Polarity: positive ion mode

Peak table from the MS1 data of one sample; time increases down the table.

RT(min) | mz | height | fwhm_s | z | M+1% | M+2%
12.10 | 101.968 | 4.1e0 | 3 | - | - | -
12.11 | 153.991 | 7.1e0 | 4 | - | - | -
12.12 | 468.383 | 1.0e1 | 4 | - | - | -
12.12 | 459.326 | 8.3e0 | 4 | - | - | -
12.12 | 102.512 | 5.1e0 | 5 | - | - | -
12.12 | 101.048 | 4.4e0 | 4 | - | - | -
12.12 | 166.979 | 4.1e0 | 5 | - | - | -
12.13 | 110.519 | 8.1e0 | 4 | - | - | -
12.13 | 579.294 | 6.3e0 | 5 | - | - | -
12.13 | 146.984 | 5.1e0 | 3 | - | - | -
12.13 | 102.128 | 4.1e0 | 2 | - | - | -
12.13 | 282.912 | 4.1e0 | 6 | - | - | -
12.13 | 102.033 | 3.5e0 | 4 | - | - | -
12.13 | 215.900 | 3.0e0 | 3 | - | - | -
12.13 | 449.302 | 8.1e0 | 5 | - | - | -
12.13 | 313.902 | 7.1e0 | 4 | - | - | -
12.14 | 111.524 | 3.1e1 | 6 | - | - | -
12.14 | 522.356 | 2.4e1 | 8 | - | - | -
12.14 | 366.323 | 1.9e1 | 6 | - | - | -
12.14 | 454.389 | 1.3e1 | 5 | - | - | -
12.14 | 140.957 | 1.1e1 | 13 | - | - | -
12.14 | 101.507 | 6.2e0 | 3 | - | - | -
12.14 | 580.298 | 4.1e0 | 4 | - | - | -
12.15 | 143.961 | 3.5e1 | 4 | - | - | -
12.15 | 357.268 | 3.0e1 | 5 | - | - | -
12.15 | 145.960 | 1.8e1 | 5 | - | - | -
12.16 | 379.304 | 2.0e1 | 4 | - | - | -
12.16 | 156.991 | 1.4e1 | 3 | - | - | -
12.16 | 352.314 | 1.0e1 | 6 | - | - | -
12.16 | 174.958 | 3.0e0 | 5 | - | - | -
12.17 | 401.300 | 3.4e1 | 6 | - | - | -
12.17 | 349.291 | 1.8e1 | 4 | - | - | -
12.17 | 402.291 | 1.2e1 | 5 | - | - | -
12.17 | 178.989 | 7.1e0 | 5 | - | - | -
12.17 | 113.516 | 5.2e0 | 8 | - | - | -
12.17 | 225.915 | 2.0e0 | 4 | - | - | -
12.18 | 142.995 | 9.6e0 | 4 | - | - | -
12.18 | 421.248 | 5.1e0 | 4 | - | - | -
12.18 | 112.089 | 4.1e0 | 5 | - | - | -
12.19 | 424.366 | 1.8e1 | 7 | - | - | -
